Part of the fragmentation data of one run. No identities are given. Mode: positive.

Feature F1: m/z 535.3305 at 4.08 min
• 81.0704|76
• 89.0603|68
• 93.0702|46
• 99.0444|49
• 107.0859|66
• 109.0649|57
• 111.0806|47
• 123.0804|55
• 125.0962|82
• 137.0594|80
• 173.0824|61
• 213.1115|49
• 335.1822|76
• 379.2081|48
• 419.2455|60
• 477.2851|63
• 517.3251|48
• 535.3283|999

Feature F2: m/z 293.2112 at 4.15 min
• 81.0704|411
• 93.0703|460
• 95.0496|528
• 95.0860|482
• 99.0444|346
• 99.0808|425
• 105.0702|348
• 107.0858|585
• 109.1015|483
• 119.0857|366
• 121.1013|376
• 123.0805|460
• 125.0963|346
• 127.1118|572
• 149.0961|358
• 151.1117|619
• 155.1064|344
• 293.2155|999

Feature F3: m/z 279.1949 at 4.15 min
• 81.0704|551
• 91.0546|493
• 93.0703|446
• 95.0859|560
• 105.0701|634
• 107.0494|393
• 107.0858|530
• 109.0662|604
• 109.1014|394
• 119.0857|357
• 123.0808|360
• 125.0977|429
• 133.1011|488
• 149.0233|439
• 151.1119|389
• 219.0565|411
• 261.1845|431
• 279.1982|999

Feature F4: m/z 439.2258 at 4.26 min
• 81.0706|103
• 93.0704|92
• 95.0506|65
• 95.0860|129
• 99.0444|76
• 107.0871|89
• 109.1015|104
• 119.0872|66
• 123.0809|74
• 125.0962|86
• 133.1012|68
• 145.1018|66
• 163.1121|65
• 211.0974|98
• 227.1308|75
• 251.1297|70
• 267.1247|74
• 439.2284|999

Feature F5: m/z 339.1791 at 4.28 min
• 81.0713|102
• 93.0713|91
• 95.0496|81
• 95.0860|141
• 99.0445|67
• 107.0858|123
• 109.1015|89
• 121.1029|75
• 125.0961|88
• 135.0808|64
• 137.0616|76
• 139.0755|128
• 149.0597|124
• 153.0909|90
• 200.1304|121
• 238.2164|79
• 282.2419|67
• 339.1776|999

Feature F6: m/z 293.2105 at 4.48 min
• 81.0705|812
• 83.0861|622
• 93.0704|900
• 95.0870|999
• 99.0445|498
• 107.0871|974
• 109.1027|636
• 119.0861|617
• 121.1013|745
• 123.0807|745
• 125.0962|865
• 133.1030|571
• 135.1186|623
• 149.1325|490
• 151.1117|628
• 171.1404|524
• 277.1845|549
• 277.2208|570

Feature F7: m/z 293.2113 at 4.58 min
• 81.0705|822
• 93.0703|660
• 95.0495|451
• 95.0860|785
• 105.0702|470
• 107.0859|935
• 109.1027|533
• 119.0857|553
• 121.1014|678
• 123.0805|539
• 125.0962|905
• 133.1011|578
• 137.0961|418
• 147.1167|427
• 149.0961|631
• 151.1118|646
• 177.1638|589
• 275.2005|999

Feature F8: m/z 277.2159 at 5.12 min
• 79.0548|510
• 81.0704|728
• 93.0703|999
• 95.0860|780
• 105.0702|342
• 107.0858|834
• 109.1014|537
• 119.0857|348
• 121.1013|853
• 133.1012|340
• 135.1168|866
• 147.0439|379
• 147.1167|314
• 149.0233|326
• 149.1325|441
• 151.1116|256
• 165.0546|531
• 221.1171|354

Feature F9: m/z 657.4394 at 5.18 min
• 81.0705|819
• 83.0861|484
• 93.0704|636
• 95.0860|946
• 97.1016|526
• 101.0601|934
• 107.0859|999
• 109.1015|983
• 119.0856|506
• 121.1013|579
• 125.0963|898
• 133.1012|555
• 189.1144|459
• 227.1308|923
• 258.2791|654
• 259.1693|792
• 296.2944|972
• 657.4468|497

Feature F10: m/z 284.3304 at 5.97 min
• 284.3005|144
• 284.3306|999

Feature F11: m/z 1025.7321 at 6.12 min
• 81.0711|8
• 83.0506|8
• 89.0605|13
• 95.0866|8
• 105.0711|9
• 107.0868|10
• 109.1024|8
• 115.1131|7
• 117.0922|21
• 119.0867|9
• 121.1017|8
• 125.0971|9
• 149.0974|13
• 151.1143|9
• 163.1128|8
• 297.2021|7
• 504.1140|8
• 1025.7310|999

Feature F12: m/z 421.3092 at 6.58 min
• 85.1021|8
• 87.0456|16
• 89.0611|41
• 95.0868|5
• 109.1022|7
• 133.0876|20
• 151.0982|6
• 180.9893|21
• 195.1253|12
• 309.1850|54
• 310.1941|17
• 365.2472|167
• 366.2502|48
• 421.3094|999

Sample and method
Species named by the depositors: Bike
Acquired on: Q Exactive
Preparation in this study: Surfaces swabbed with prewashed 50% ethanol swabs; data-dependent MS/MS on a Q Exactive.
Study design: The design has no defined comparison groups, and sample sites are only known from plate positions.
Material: swab of bike, helmet or lock surface
Setting: bike and helmet surfaces
Extract: 50% ethanol swab
Study: Wide MS Course Human Habitat Group 1
Accession: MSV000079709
